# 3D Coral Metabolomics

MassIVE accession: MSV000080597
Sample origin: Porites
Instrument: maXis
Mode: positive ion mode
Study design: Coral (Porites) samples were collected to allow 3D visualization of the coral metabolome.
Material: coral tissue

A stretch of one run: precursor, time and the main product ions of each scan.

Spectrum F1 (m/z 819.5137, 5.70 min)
421.2564 [100];
422.2578 [47];
437.2420 [15];
419.2169 [11];
421.2138 [11];
452.2371 [11];
359.0370 [11];
389.2329 [10];
424.2391 [10];
211.1194 [10]

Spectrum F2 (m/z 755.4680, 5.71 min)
389.2314 [100];
390.2339 [42];
387.2183 [39];
391.2510 [30];
405.2300 [29];
421.2618 [25];
371.2179 [22];
297.1906 [20];
388.2210 [19];
359.2196 [17]

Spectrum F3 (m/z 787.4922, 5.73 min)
421.2581 [100];
389.2321 [38];
387.2095 [30];
405.2310 [25];
421.2104 [21];
385.2008 [21];
417.2163 [18];
433.2611 [17];
391.2426 [16];
361.1924 [15]

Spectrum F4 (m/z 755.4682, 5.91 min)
389.2303 [100];
390.2357 [12];
391.2413 [11];
387.2122 [9];
405.2212 [8];
403.2063 [5];
371.2184 [4];
407.2417 [4];
77.0373 [3];
421.2589 [3]

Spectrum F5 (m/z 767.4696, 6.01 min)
389.2296 [100];
401.2290 [22];
390.2315 [19];
371.2168 [8];
405.2151 [7];
419.2416 [7];
402.2274 [6];
391.2536 [6];
279.1668 [6];
421.2941 [6]

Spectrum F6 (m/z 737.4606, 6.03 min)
389.2314 [100];
390.2331 [19];
391.2410 [10];
373.2350 [8];
371.2191 [6];
387.2145 [6];
402.2321 [4];
219.1038 [4];
359.2207 [3];
363.2146 [2]

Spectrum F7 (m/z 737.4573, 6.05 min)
389.2310 [100];
373.2331 [25];
390.2333 [20];
371.2196 [16];
374.2381 [6];
391.2368 [6];
372.2214 [5];
389.2970 [4];
390.2999 [3];
249.1082 [2]

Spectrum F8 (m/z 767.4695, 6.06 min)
389.2305 [100];
401.2309 [46];
390.2331 [17];
387.2165 [12];
403.1946 [12];
419.1577 [9];
405.2609 [7];
403.2307 [7];
402.2428 [7];
405.2238 [7]

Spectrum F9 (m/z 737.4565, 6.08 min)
389.2307 [100];
373.2341 [27];
390.2339 [20];
371.2197 [14];
372.2273 [5];
219.0968 [5];
374.2395 [4];
387.2128 [4];
391.2383 [3];
175.1119 [3]

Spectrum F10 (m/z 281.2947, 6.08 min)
281.2936 [100];
255.0856 [15];
121.1065 [14];
97.0765 [14];
111.0432 [13];
153.1402 [13];
239.1817 [13];
112.0993 [12];
134.0990 [12];
233.1304 [12]

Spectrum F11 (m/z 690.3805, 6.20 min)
356.3147 [100];
389.2326 [45];
268.3029 [37];
357.3189 [33];
374.3274 [29];
338.3027 [26];
375.3343 [19];
125.0606 [16];
528.3167 [16];
298.2096 [16]

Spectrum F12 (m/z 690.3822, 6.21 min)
337.1035 [100];
356.3151 [64];
268.3011 [48];
389.2309 [39];
338.3021 [38];
209.0791 [35];
357.3351 [28];
390.2358 [25];
339.3144 [25];
371.2228 [25]

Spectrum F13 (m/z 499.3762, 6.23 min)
499.3765 [100];
277.1765 [15];
109.0682 [11];
411.2452 [10];
252.9310 [10];
97.0658 [10];
139.1124 [9];
357.1513 [9];
428.3297 [9];
175.9333 [9]

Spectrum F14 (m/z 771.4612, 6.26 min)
389.2299 [100];
390.2343 [31];
405.2617 [15];
405.2021 [14];
390.2762 [10];
403.2043 [9];
406.2245 [9];
401.2254 [9];
402.2348 [8];
392.2289 [8]

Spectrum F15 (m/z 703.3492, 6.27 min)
389.2281 [100];
390.2349 [34];
392.2416 [14];
337.1050 [13];
113.1011 [12];
391.2511 [11];
209.0789 [10];
371.2169 [9];
470.9967 [9];
339.1712 [9]

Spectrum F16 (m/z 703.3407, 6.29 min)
389.2305 [100];
390.2328 [65];
337.1045 [41];
387.2104 [20];
359.2354 [13];
375.2105 [13];
243.1760 [12];
283.1092 [10];
337.1448 [10];
281.1526 [10]

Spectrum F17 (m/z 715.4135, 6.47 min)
369.2029 [100];
337.1038 [35];
371.2200 [34];
371.1650 [23];
370.2052 [17];
373.2365 [17];
401.2199 [13];
419.2584 [13];
111.0453 [12];
403.2410 [12]

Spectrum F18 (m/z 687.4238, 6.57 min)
341.2109 [100];
369.2015 [49];
343.2249 [27];
342.2133 [22];
373.2347 [21];
370.2053 [17];
371.1631 [15];
371.2180 [14];
337.1060 [13];
344.2222 [12]

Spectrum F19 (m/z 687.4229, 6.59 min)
369.2037 [100];
343.2227 [87];
341.2111 [71];
371.1598 [41];
373.2357 [33];
359.1892 [32];
325.2131 [31];
371.2140 [25];
337.1050 [20];
338.1048 [20]

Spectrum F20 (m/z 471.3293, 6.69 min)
471.3296 [100];
298.8241 [14];
146.9787 [13];
227.0395 [12];
193.1599 [12];
96.0423 [12];
285.1230 [12];
344.9505 [11];
215.0389 [11];
329.2037 [11]

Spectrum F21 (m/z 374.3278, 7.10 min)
268.3022 [100];
269.3023 [43];
326.3361 [21];
338.3048 [20];
356.3227 [20];
271.3018 [17];
314.2693 [16];
209.9655 [13];
270.2747 [13];
269.1517 [13]

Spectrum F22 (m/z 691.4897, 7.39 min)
357.2389 [100];
358.2543 [23];
355.2223 [15];
359.2588 [15];
279.8981 [11];
517.0431 [11];
135.0076 [11];
140.0686 [10];
275.1725 [10];
494.1041 [10]

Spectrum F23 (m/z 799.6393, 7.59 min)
497.3582 [100];
498.3653 [37];
498.4348 [19];
469.3723 [14];
169.0727 [14];
499.3715 [12];
488.1305 [12];
796.4430 [11];
290.2556 [11];
487.3861 [11]

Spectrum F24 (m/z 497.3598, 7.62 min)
497.3604 [100];
327.1550 [15];
150.0724 [15];
82.9477 [14];
340.2926 [14];
182.9335 [13];
109.0662 [13];
243.1205 [13];
413.1990 [12];
465.3430 [12]

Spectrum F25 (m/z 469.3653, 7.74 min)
469.3658 [100];
467.3478 [24];
140.0686 [6];
285.1002 [6];
169.0367 [6];
202.9424 [6];
455.3151 [5];
164.9362 [5];
311.2811 [5];
391.0583 [5]

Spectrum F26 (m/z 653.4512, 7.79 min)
349.2119 [100];
339.2871 [24];
337.1059 [20];
350.2109 [15];
340.2939 [11];
351.2203 [6];
551.4021 [5];
235.0950 [5];
212.0210 [5];
181.1178 [5]

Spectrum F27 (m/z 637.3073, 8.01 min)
581.2424 [100];
393.0854 [68];
637.3058 [42];
582.2383 [34];
337.0261 [33];
525.1806 [29];
526.1815 [23];
583.2510 [22];
394.0903 [15];
85.0649 [12]

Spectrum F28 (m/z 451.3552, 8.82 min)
451.3535 [100];
104.0090 [10];
233.0182 [10];
435.1992 [10];
183.0681 [9];
232.2208 [9];
213.1457 [9];
200.1484 [8];
250.1130 [8];
194.0370 [7]

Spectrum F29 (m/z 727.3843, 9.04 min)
337.1064 [100];
339.1094 [23];
338.1105 [23];
413.2573 [22];
117.0891 [16];
647.1464 [16];
467.2172 [15];
312.9631 [14];
331.1872 [14];
276.1658 [14]

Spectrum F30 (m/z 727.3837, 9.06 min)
337.1051 [100];
338.1118 [19];
265.0972 [17];
165.0929 [17];
627.4212 [15];
291.9137 [15];
281.1367 [14];
295.2003 [14];
323.1874 [14];
653.2853 [13]

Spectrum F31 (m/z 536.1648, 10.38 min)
299.0613 [100];
282.2830 [40];
149.0481 [30];
344.9790 [28];
281.0502 [26];
225.0463 [24];
359.0301 [23];
239.0925 [22];
167.0542 [21];
355.0663 [20]

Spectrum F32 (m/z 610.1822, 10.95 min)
355.0695 [100];
299.0614 [54];
239.0937 [50];
285.0113 [38];
356.0689 [37];
149.0452 [26];
281.0533 [22];
221.0875 [18];
300.0620 [18];
266.9960 [17]

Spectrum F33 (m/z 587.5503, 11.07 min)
587.5480 [100];
216.9267 [24];
130.1601 [16];
283.2639 [15];
459.3267 [15];
258.8109 [14];
337.1117 [14];
191.0912 [13];
301.0350 [13];
457.3138 [13]

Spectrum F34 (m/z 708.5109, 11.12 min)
551.3267 [100];
607.3905 [92];
663.4523 [70];
495.2646 [47];
608.3898 [46];
552.3337 [35];
664.4596 [31];
496.2729 [24];
439.1968 [14];
96.9230 [11]

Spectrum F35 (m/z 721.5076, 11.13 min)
685.4346 [100];
607.3934 [20];
551.3237 [15];
686.4547 [15];
117.0957 [14];
231.0655 [14];
663.4569 [14];
173.1502 [12];
233.0338 [12];
233.1724 [12]

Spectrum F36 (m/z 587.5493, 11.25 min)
587.5461 [100];
271.1125 [24];
216.9249 [20];
175.1098 [16];
80.9494 [16];
459.3291 [15];
123.0462 [15];
516.9969 [15];
355.1682 [14];
264.8485 [13]

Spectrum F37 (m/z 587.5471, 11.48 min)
587.5469 [100];
107.9668 [20];
213.0086 [18];
162.9983 [18];
200.8607 [16];
167.0448 [13];
375.3192 [13];
255.0096 [12];
459.3255 [12];
135.0585 [12]

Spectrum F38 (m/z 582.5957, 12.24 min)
282.2796 [100];
299.3062 [32];
300.3098 [31];
283.2916 [29];
216.9310 [24];
140.9068 [22];
538.5378 [21];
281.2968 [14];
115.9652 [14];
232.0704 [14]

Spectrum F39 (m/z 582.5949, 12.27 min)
282.2796 [100];
299.3042 [37];
281.2958 [36];
283.2827 [32];
190.0188 [15];
162.0603 [14];
100.0798 [13];
148.0514 [13];
80.9524 [13];
188.1355 [12]

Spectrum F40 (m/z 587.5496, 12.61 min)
587.5527 [100];
189.0218 [23];
256.0228 [21];
138.9062 [18];
162.0469 [17];
216.9168 [17];
251.0000 [17];
217.0784 [17];
371.2284 [16];
239.1200 [16]

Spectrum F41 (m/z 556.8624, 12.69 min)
226.9512 [100];
206.8925 [95];
216.9209 [82];
233.0261 [72];
381.1811 [59];
358.1529 [55];
290.9370 [53];
420.8891 [53];
253.1085 [51];
306.8647 [51]

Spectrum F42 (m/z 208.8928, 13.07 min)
150.0665 [100];
148.0869 [22];
124.0890 [19];
166.0943 [17];
150.1042 [16];
99.0799 [16];
168.0695 [15];
108.0581 [14];
207.1786 [13];
109.0792 [13]

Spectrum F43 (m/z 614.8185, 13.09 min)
216.9250 [100];
158.9639 [34];
226.9529 [31];
283.1802 [16];
216.8475 [15];
330.9271 [13];
280.8268 [12];
410.8404 [12];
205.1117 [12];
80.9594 [12]
